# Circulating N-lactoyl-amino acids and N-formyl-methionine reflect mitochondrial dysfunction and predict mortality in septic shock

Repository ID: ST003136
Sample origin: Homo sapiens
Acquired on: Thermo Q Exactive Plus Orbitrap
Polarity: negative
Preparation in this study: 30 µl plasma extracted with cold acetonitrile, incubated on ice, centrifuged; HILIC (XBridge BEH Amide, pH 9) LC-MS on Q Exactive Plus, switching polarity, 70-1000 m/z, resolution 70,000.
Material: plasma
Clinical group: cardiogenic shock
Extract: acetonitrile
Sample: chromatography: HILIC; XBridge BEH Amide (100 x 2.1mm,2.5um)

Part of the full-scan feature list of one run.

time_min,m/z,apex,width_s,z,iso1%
5.31,112.999,1.2e5,7,-,-
5.31,92.975,6.8e4,14,-,-
5.33,189.003,5.2e5,8,-,-
5.33,359.048,3.9e5,5,-,-
5.33,322.083,3.8e5,4,-,-
5.33,328.104,2.4e5,4,-,-
5.33,134.895,1.8e5,5,-,-
5.33,209.030,1.4e5,5,-,-
5.33,84.951,1.4e5,10,-,-
5.33,100.004,9.6e4,14,-,-
5.33,92.026,8.5e4,20,-,-
5.33,156.001,5.6e4,6,-,-
5.33,100.041,4.1e4,8,-,-
5.33,171.103,3.9e4,5,-,-
5.35,155.002,8.0e5,99,-,-
5.35,315.093,6.8e5,5,-,-
5.35,373.006,6.0e5,6,-,-
5.35,321.113,4.9e5,5,-,-
5.35,160.062,3.8e5,4,-,-
5.35,379.146,3.7e5,5,-,-
5.35,264.998,3.2e5,12,-,-
5.35,124.007,1.8e5,5,-,-
5.35,157.087,4.0e4,5,-,-
5.37,105.019,7.0e5,6,-,-
5.37,88.041,5.5e5,7,-,-
5.37,157.062,2.1e5,5,-,-
5.37,302.954,1.1e5,5,-,-
5.37,400.931,1.0e5,7,-,-
5.39,141.067,9.8e4,5,-,-
5.39,296.882,8.0e4,7,-,-
5.39,492.838,7.4e4,7,-,-
5.39,122.036,4.3e4,6,-,-
5.41,200.033,7.8e5,5,-,-
5.41,337.054,7.7e5,6,-,-
5.41,343.074,5.4e5,6,-,-
5.41,103.040,5.1e5,22,-,-
5.41,181.072,2.3e5,4,-,-
5.41,277.033,2.2e5,6,-,-
5.41,253.093,1.8e5,7,-,-
5.41,313.114,9.7e4,4,-,-
5.43,187.001,3.9e5,8,-,-
5.43,190.011,2.9e5,8,-,-
5.43,233.007,1.7e5,6,-,-
5.43,238.093,1.6e5,6,-,-
5.43,435.031,1.4e5,6,-,-
5.43,212.033,1.3e5,7,-,-
5.43,283.053,1.3e5,5,-,-
5.43,217.012,1.2e5,6,-,-
5.43,436.946,1.1e5,10,-,-
5.43,265.075,1.0e5,6,-,-
5.43,534.923,8.9e4,5,-,-
5.43,441.051,8.3e4,6,-,-
5.43,118.051,5.8e4,7,-,-
5.45,336.971,6.6e5,9,-,-
5.45,238.994,5.1e5,13,-,-
5.45,434.948,5.0e5,7,-,-
5.45,157.003,3.9e5,19,-,-
5.45,352.963,2.6e5,9,-,-
5.45,436.906,2.4e5,9,-,-
5.45,143.970,2.4e5,15,-,-
5.45,191.056,2.0e5,6,-,-
5.45,532.925,2.0e5,7,-,-
5.45,134.944,1.6e5,14,-,-
5.45,293.919,1.3e5,17,-,-
5.45,394.895,8.8e4,12,-,-
5.45,115.984,7.9e4,7,-,-
5.45,113.001,7.2e4,5,-,-
5.47,550.878,6.7e5,12,1,12
5.47,433.907,5.1e5,10,1,9
5.47,338.929,5.0e5,12,-,-
5.47,604.866,4.9e5,12,1,15
5.47,132.947,4.4e5,14,-,-
5.47,256.947,3.8e5,17,-,-
5.47,492.855,2.5e5,16,-,-
5.47,650.851,2.4e5,9,-,-
5.47,240.952,1.8e5,13,-,-
5.47,412.907,1.6e5,7,-,-
5.47,391.896,1.5e5,7,-,-
5.47,158.069,1.5e5,13,-,-
5.47,155.924,1.5e5,8,-,-
5.47,980.742,1.4e5,10,-,-
5.47,534.884,1.2e5,10,-,-
5.47,630.903,1.2e5,10,-,-
5.47,438.904,1.1e5,10,-,-
5.47,736.796,9.9e4,7,-,-
5.47,294.960,9.9e4,7,-,-
5.47,742.777,8.7e4,13,-,-
5.47,644.801,7.4e4,16,-,-
5.49,784.788,7.3e5,8,1,28
5.49,356.940,6.8e5,12,1,11
5.49,454.919,6.3e5,9,-,-
5.49,490.857,5.8e5,16,-,-
5.49,354.925,4.4e5,14,-,-
5.49,160.993,4.1e5,12,-,-
5.49,552.896,4.0e5,8,-,-
5.49,648.853,4.0e5,13,-,-
5.49,882.765,3.7e5,6,-,-
5.49,237.953,3.7e5,13,-,-
5.49,842.830,3.6e5,7,-,-
5.49,205.989,3.6e5,5,-,-
5.49,108.013,3.3e5,5,-,-
5.49,531.884,2.8e5,7,-,-
5.49,844.829,2.5e5,6,-,-
5.49,884.764,2.1e5,8,-,-
5.49,690.809,1.7e5,9,-,-
5.49,650.875,1.6e5,7,-,-
5.49,258.964,1.6e5,12,-,-
5.49,338.969,1.6e5,12,-,-
5.49,71.878,1.3e5,7,-,-
5.49,340.927,1.3e5,9,-,-
5.49,230.043,1.3e5,12,-,-
5.49,533.882,1.2e5,5,-,-
5.49,592.832,1.2e5,5,-,-
5.49,314.931,9.9e4,12,-,-
5.49,834.774,8.7e4,5,-,-
5.49,490.915,8.2e4,8,-,-
5.51,97.977,5.5e5,13,-,-
5.51,214.956,2.2e5,16,-,-
5.51,171.006,1.5e5,14,-,-
5.51,510.885,1.2e5,9,-,-
5.51,982.737,1.2e5,9,-,-
5.51,356.923,1.1e5,13,-,-
5.51,423.982,1.1e5,5,-,-
5.51,748.850,8.6e4,10,-,-
5.51,296.919,5.9e4,15,-,-
5.52,511.985,7.9e5,5,-,-
5.52,678.913,6.4e5,6,-,-
5.52,675.902,5.0e5,6,-,-
5.52,410.998,4.8e5,5,-,-
5.52,339.961,4.8e5,7,-,-
5.52,535.915,2.7e5,3,-,-
5.52,513.983,2.4e5,3,-,-
5.52,776.889,1.9e5,6,-,-
5.52,257.055,1.9e5,6,-,-
5.52,326.940,1.9e5,6,-,-
5.52,187.109,1.9e5,7,-,-
5.52,442.946,1.8e5,5,-,-
5.52,484.938,1.7e5,6,-,-
5.52,190.025,1.6e5,5,-,-
5.52,344.969,1.5e5,5,-,-
5.52,718.848,1.5e5,7,-,-
5.52,582.915,1.3e5,5,-,-
5.52,778.889,1.2e5,7,-,-
5.52,620.871,1.2e5,6,-,-
5.52,486.955,1.2e5,5,-,-
5.52,369.007,1.2e5,7,-,-
5.52,199.038,1.2e5,13,-,-
5.52,522.893,8.8e4,7,-,-
5.52,509.890,8.7e4,12,-,-
5.52,313.936,8.2e4,10,-,-
5.52,113.001,7.7e4,9,-,-
5.52,439.936,7.5e4,5,-,-
5.54,342.971,7.8e5,6,-,-
5.54,316.031,6.0e5,5,-,-
5.54,173.054,5.8e5,6,-,-
5.54,169.002,5.2e5,6,-,-
5.54,514.995,5.1e5,5,-,-
5.54,319.041,5.0e5,5,-,-
5.54,440.948,5.0e5,7,-,-
5.54,170.043,4.2e5,7,-,-
5.54,437.938,3.8e5,6,-,-
5.54,93.055,3.7e5,6,-,-
5.54,191.007,3.4e5,5,-,-
5.54,92.048,3.0e5,6,-,-
5.54,175.012,2.7e5,7,-,-
5.54,147.017,2.7e5,6,-,-
5.54,260.065,2.7e5,5,-,-
5.54,170.033,2.6e5,6,-,-
5.54,538.925,2.6e5,6,-,-
5.54,416.006,2.6e5,5,-,-
5.54,244.994,2.0e5,5,-,-
5.54,424.917,2.0e5,5,-,-
5.54,715.838,1.7e5,5,-,-
5.54,89.038,1.7e5,5,-,-
5.54,122.960,1.6e5,12,-,-
5.54,144.007,1.4e5,6,-,-
5.54,323.930,1.2e5,6,-,-
5.54,144.067,1.2e5,17,-,-
5.54,241.984,1.1e5,8,-,-
5.54,481.928,1.1e5,5,-,-
5.54,421.907,8.8e4,7,-,-
5.56,423.994,8.4e5,6,-,-
5.56,156.970,4.6e5,14,-,-
5.56,168.018,3.5e5,6,-,-
5.56,263.095,3.0e5,3,-,-
5.56,157.019,2.8e5,13,-,-
5.56,260.084,2.4e5,5,-,-
5.56,427.012,2.0e5,5,-,-
5.56,425.991,1.8e5,5,-,-
5.56,364.032,1.3e5,6,-,-
5.56,187.015,9.1e4,6,-,-
5.56,159.056,8.1e4,9,-,-
5.56,491.860,6.5e4,13,-,-
5.56,258.946,5.9e4,7,-,-
5.58,326.016,7.9e5,6,-,-
5.58,266.055,6.2e5,7,-,-
5.58,521.970,4.1e5,5,-,-
5.58,156.977,3.1e5,14,-,-
5.58,160.968,2.5e5,19,-,-
5.58,265.995,2.4e5,6,-,-
5.58,219.038,1.1e5,9,-,-
5.58,230.018,8.8e4,5,-,-
5.58,129.092,5.0e4,12,-,-
5.60,157.013,4.4e5,16,-,-
5.60,248.000,2.3e5,7,-,-
5.60,350.870,2.0e5,9,-,-
5.60,214.024,1.4e5,6,-,-
5.60,97.965,8.2e4,19,-,-
5.60,141.955,6.5e4,19,-,-
5.60,110.025,5.3e4,7,-,-
5.62,113.024,8.2e5,7,-,-
5.62,201.124,4.4e5,6,-,-
5.62,271.070,4.4e5,3,-,-
5.62,150.023,3.4e5,8,-,-
5.62,196.926,2.0e5,20,-,-
5.62,245.097,1.6e5,6,-,-
5.62,265.075,1.6e5,8,-,-
5.62,180.060,1.5e5,6,-,-
5.62,116.046,1.3e5,3,-,-
5.62,296.883,1.2e5,7,-,-
5.62,448.847,1.0e5,20,-,-
5.62,184.073,8.1e4,5,-,-
5.62,156.012,7.5e4,6,-,-
5.62,143.071,4.9e4,6,-,-
5.64,271.114,3.8e5,10,-,-
5.64,199.013,3.4e5,3,-,-
5.64,277.134,2.8e5,6,-,-
5.64,268.104,2.8e5,8,-,-
5.64,314.005,2.6e5,5,-,-
5.64,221.031,2.3e5,5,-,-
5.64,85.030,2.3e5,10,-,-
5.64,411.982,2.0e5,5,-,-
5.64,211.075,2.0e5,9,-,-
5.64,267.090,1.7e5,7,-,-
5.64,191.056,1.4e5,8,-,-
5.64,215.015,1.3e5,6,-,-
5.64,394.859,1.3e5,15,-,-
5.64,244.113,9.6e4,21,-,-
5.64,214.960,9.4e4,6,-,-
5.64,90.010,6.4e4,8,-,-
5.64,352.868,6.2e4,6,-,-
5.64,125.036,3.4e4,5,-,-
5.66,318.096,6.7e5,5,-,-
5.66,199.001,6.7e5,5,-,-
5.66,327.153,6.1e5,5,-,-
5.66,105.019,5.7e5,8,-,-
5.66,212.160,4.0e5,5,-,-
5.66,256.086,4.0e5,4,-,-
5.66,203.104,3.8e5,5,-,-
5.66,252.893,3.6e5,8,-,-
5.66,253.984,2.9e5,5,-,-
5.66,155.046,2.3e5,6,-,-
5.66,287.076,2.3e5,5,-,-
5.66,351.961,1.7e5,5,-,-
5.66,296.978,1.4e5,5,-,-
5.66,106.041,9.3e4,9,-,-
5.66,254.891,8.0e4,7,-,-
5.66,230.007,5.9e4,5,-,-
5.66,103.022,5.1e4,5,-,-
5.68,147.030,8.5e5,7,-,-
5.68,236.861,2.5e5,6,-,-
5.68,160.949,2.3e5,10,-,-
5.68,91.030,2.0e5,8,-,-
5.68,95.986,1.5e5,6,-,-
5.68,334.838,1.2e5,6,-,-
5.68,154.062,9.4e4,7,-,-
5.68,432.815,8.5e4,8,-,-
5.68,132.020,5.3e4,7,-,-
5.68,88.004,4.6e4,6,-,-
5.70,94.981,8.0e5,5,-,-
5.70,117.019,4.4e5,7,-,-
5.70,72.993,1.6e5,9,-,-
5.72,196.983,8.5e5,6,-,-
5.72,209.054,8.1e5,5,-,-
5.72,172.002,3.4e5,5,-,-
5.72,132.067,3.1e5,5,-,-
5.74,672.971,6.7e5,6,-,-
5.74,404.998,5.3e5,6,-,-
5.74,524.996,5.1e5,6,-,-
5.74,418.011,4.5e5,3,-,-
5.74,336.008,3.6e5,5,-,-
5.74,746.986,2.8e5,5,-,-
5.74,416.053,2.4e5,5,-,-
5.74,114.017,2.2e5,6,-,-
5.76,730.050,8.4e5,6,-,-
5.76,650.053,8.2e5,5,-,-
5.76,127.997,7.1e5,34,-,-
5.76,813.016,5.2e5,6,-,-
5.76,106.986,4.9e5,6,-,-
5.76,196.020,4.7e5,5,-,-
5.76,278.024,4.3e5,7,-,-
5.76,304.847,4.1e5,16,-,-
5.76,360.027,3.9e5,5,-,-
5.76,754.973,3.8e5,8,-,-
5.76,836.977,3.5e5,7,-,-
5.76,754.011,3.3e5,5,-,-
5.76,198.027,2.9e5,5,-,-
5.76,97.027,2.7e5,8,-,-
5.76,331.001,1.8e5,10,-,-
5.76,362.033,1.7e5,7,-,-
5.76,114.019,1.3e5,10,-,-
5.78,141.005,8.0e5,9,-,-
5.78,442.030,4.3e5,6,-,-
5.78,171.028,3.9e5,29,-,-
5.78,79.451,3.7e5,10,-,-
5.78,616.019,3.1e5,31,-,-
5.78,701.023,1.8e5,28,-,-
5.78,918.979,1.7e5,5,-,-
5.80,116.972,7.8e5,34,-,-
5.80,223.035,4.9e5,33,-,-
5.80,768.021,4.8e5,30,-,-
5.80,113.993,3.8e5,22,-,-
5.80,472.037,3.6e5,9,-,-
5.80,371.015,2.0e5,8,-,-
5.80,645.015,1.9e5,9,-,-
5.81,659.002,2.1e5,6,-,-
5.81,226.027,1.7e5,14,-,-
5.81,710.981,1.7e5,9,-,-
5.83,537.017,5.5e5,8,-,-
5.83,809.022,5.3e5,14,-,-
5.83,305.000,5.1e5,17,-,-
5.83,387.006,4.8e5,8,-,-
5.83,686.017,4.0e5,11,-,-
5.83,305.052,3.9e5,11,-,-
5.83,305.203,3.8e5,21,-,-
5.83,223.006,3.8e5,10,-,-
5.83,469.002,2.8e5,9,-,-
5.83,891.025,2.6e5,13,-,-
5.83,289.012,2.6e5,33,-,-
5.83,118.969,2.3e5,34,-,-
5.83,305.083,2.2e5,30,-,-
5.83,88.563,1.0e5,6,-,-
5.85,117.019,7.4e5,6,-,-
5.85,135.030,5.3e5,5,-,-
5.85,534.017,4.6e5,16,-,-
5.85,96.759,3.0e5,32,-,-
5.85,780.502,2.9e5,16,-,-
5.85,751.482,2.3e5,7,-,-
5.85,125.993,2.2e5,10,-,-
5.85,576.998,2.0e5,10,-,-
5.85,71.014,1.7e5,10,-,-
5.87,121.044,4.1e5,5,-,-
5.87,222.910,3.1e5,16,-,-
5.87,212.075,2.9e5,10,-,-
5.87,228.997,2.1e5,5,-,-
5.87,141.049,2.0e5,18,-,-
5.87,131.035,2.0e5,18,-,-
5.89,141.045,2.9e5,31,-,-
5.89,223.058,1.8e5,10,-,-
5.91,128.035,8.4e5,6,-,-
5.91,140.992,8.0e5,10,-,-
5.91,210.050,7.8e5,5,-,-
5.91,577.059,5.8e5,5,-,-
5.91,743.044,5.5e5,6,-,-
5.91,661.042,3.4e5,5,-,-
5.91,883.088,3.3e5,5,-,-
5.93,318.069,7.0e5,10,-,-
5.93,400.072,4.6e5,5,-,-
5.93,619.020,3.0e5,31,-,-
5.93,304.962,1.5e5,17,-,-
5.95,258.047,3.4e5,8,-,-
5.95,179.056,2.5e5,11,-,-
5.95,422.054,2.3e5,11,-,-
5.95,482.074,1.6e5,9,-,-
5.97,140.993,8.2e5,18,-,-
5.97,517.061,7.7e5,7,-,-
5.97,514.051,7.6e5,6,-,-
5.97,599.064,6.1e5,7,-,-
5.97,70.340,6.0e5,13,-,-
5.97,596.054,4.9e5,5,-,-
5.97,144.025,4.4e5,32,-,-
5.97,141.934,3.2e5,33,-,-
5.97,678.057,2.7e5,5,-,-
5.97,140.970,2.7e5,33,-,-
5.97,208.020,2.6e5,7,-,-
5.97,763.069,2.1e5,7,-,-
5.97,587.476,1.6e5,6,-,-
5.99,295.052,5.8e5,8,-,-
5.99,211.030,2.7e5,6,-,-
6.01,377.055,4.3e5,6,-,-
6.01,459.059,3.1e5,10,-,-
6.01,223.005,3.1e5,9,-,-
6.01,140.973,1.7e5,8,-,-
6.02,469.001,2.6e5,9,-,-
6.02,114.020,2.4e5,13,-,-
6.02,932.026,2.0e5,7,-,-
6.02,879.546,1.7e5,14,-,-
6.04,237.049,8.0e5,5,-,-
6.04,124.006,2.1e5,8,-,-
6.04,116.072,1.3e5,9,-,-
6.04,70.451,1.1e5,9,-,-
6.06,174.037,2.4e5,10,-,-
6.06,204.971,1.9e5,14,-,-
6.08,332.084,8.0e5,6,-,-
6.08,141.003,5.6e5,28,-,-
6.08,496.090,4.7e5,8,-,-
6.08,328.000,2.0e5,15,-,-
6.08,292.011,1.9e5,8,-,-
6.10,414.087,7.8e5,7,-,-
6.10,332.034,7.1e5,5,-,-
